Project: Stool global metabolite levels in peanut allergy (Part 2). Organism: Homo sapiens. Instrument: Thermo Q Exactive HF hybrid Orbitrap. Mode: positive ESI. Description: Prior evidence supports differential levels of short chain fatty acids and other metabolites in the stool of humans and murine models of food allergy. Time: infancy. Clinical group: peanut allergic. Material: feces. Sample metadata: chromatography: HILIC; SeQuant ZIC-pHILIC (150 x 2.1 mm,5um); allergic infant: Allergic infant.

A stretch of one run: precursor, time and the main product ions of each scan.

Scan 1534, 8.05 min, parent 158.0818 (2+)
[57.0708,3] | [67.0552,3] | [68.0504,5] | [69.0708,4] | [70.0660,16] | [81.0581,3] | [84.0815,11] | [94.0659,9] | [96.0814,14] | [112.0761,78] | [140.0710,10] | [158.0814,100]

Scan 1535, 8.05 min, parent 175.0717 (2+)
[57.0343,2] | [61.0405,36] | [69.0343,4] | [70.0295,4] | [71.0136,5] | [72.0816,5] | [85.0291,20] | [97.0290,21] | [100.0397,3] | [114.0553,2] | [115.0394,27] | [118.0865,3] | [129.1024,4] | [132.0659,2] | [134.0327,2] | [157.1051,2] | [175.0716,100]

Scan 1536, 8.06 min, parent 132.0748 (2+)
[69.0707,14] | [86.0972,100]

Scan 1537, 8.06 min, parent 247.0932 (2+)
[69.0344,2] | [70.0296,2] | [70.0659,7] | [71.0136,2] | [71.0693,1] | [85.0293,6] | [87.0561,1] | [88.0400,2] | [90.0556,18] | [97.0290,6] | [110.0719,2] | [111.0559,6] | [114.0667,3] | [115.0395,6] | [115.0703,2] | [124.0873,2] | [133.0616,2] | [141.1024,2] | [156.0774,3] | [157.0611,14] | [211.6150,2] | [247.0926,100]

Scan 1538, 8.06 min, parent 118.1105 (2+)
[58.0660,100] | [59.0738,88]

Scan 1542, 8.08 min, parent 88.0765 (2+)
[70.0660,27] | [88.0764,100]

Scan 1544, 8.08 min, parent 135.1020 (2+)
[58.9319,14] | [67.2951,14] | [73.0657,100] | [77.7697,23] | [77.7744,23] | [77.7790,18] | [77.8313,17] | [77.9361,19] | [84.9408,14] | [85.0030,20] | [86.3580,16] | [87.1005,22] | [88.0615,14] | [88.8866,17] | [89.0040,16] | [89.0609,24] | [93.2940,14] | [93.3002,15] | [97.8947,15] | [108.1604,16] | [121.7771,17] | [131.6421,14]

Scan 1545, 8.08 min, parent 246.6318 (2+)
[70.0660,100] | [110.0718,36] | [141.1023,38] | [156.0770,51] | [169.0980,10] | [211.1134,32] | [227.1139,9] | [284.1610,5] | [300.3415,10] | [306.1527,4] | [324.1668,26] | [421.2221,8]

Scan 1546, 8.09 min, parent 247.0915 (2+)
[69.0344,2] | [70.0297,2] | [70.0660,10] | [71.0691,2] | [78.4137,1] | [85.0291,6] | [87.0560,1] | [88.0400,2] | [90.0556,19] | [97.0290,5] | [110.0715,2] | [111.0560,5] | [114.0665,2] | [115.0395,4] | [115.0703,1] | [124.0874,4] | [133.0614,2] | [141.1024,2] | [156.0770,3] | [157.0611,14] | [211.6145,3] | [247.0925,100]

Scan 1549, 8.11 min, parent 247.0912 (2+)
[69.0343,3] | [70.0296,3] | [70.0660,12] | [71.0136,1] | [71.0695,2] | [85.0291,6] | [88.0400,2] | [90.0556,22] | [97.0290,6] | [110.0717,3] | [111.0557,7] | [114.0667,2] | [115.0398,6] | [115.0704,3] | [124.0873,5] | [133.0612,1] | [141.1026,4] | [156.0770,5] | [157.0612,17] | [211.6146,3] | [229.0821,1] | [247.0927,100]

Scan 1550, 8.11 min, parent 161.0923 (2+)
[74.0609,7] | [77.9408,4] | [85.3349,3] | [87.0449,9] | [88.0479,14] | [90.0556,100] | [115.0871,19] | [125.0791,3] | [143.0905,37] | [161.0915,64]

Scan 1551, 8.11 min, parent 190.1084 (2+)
[60.0453,2] | [69.0341,3] | [74.0609,2] | [84.0451,16] | [85.0427,3] | [85.0482,19] | [86.0607,23] | [87.0446,27] | [98.0602,2] | [104.0711,14] | [116.0710,6] | [126.0923,2] | [130.0498,22] | [131.0537,50] | [131.6847,2] | [142.0856,2] | [154.0865,22] | [160.0972,3] | [172.0808,2] | [172.0972,7] | [173.0639,9] | [190.1075,100]
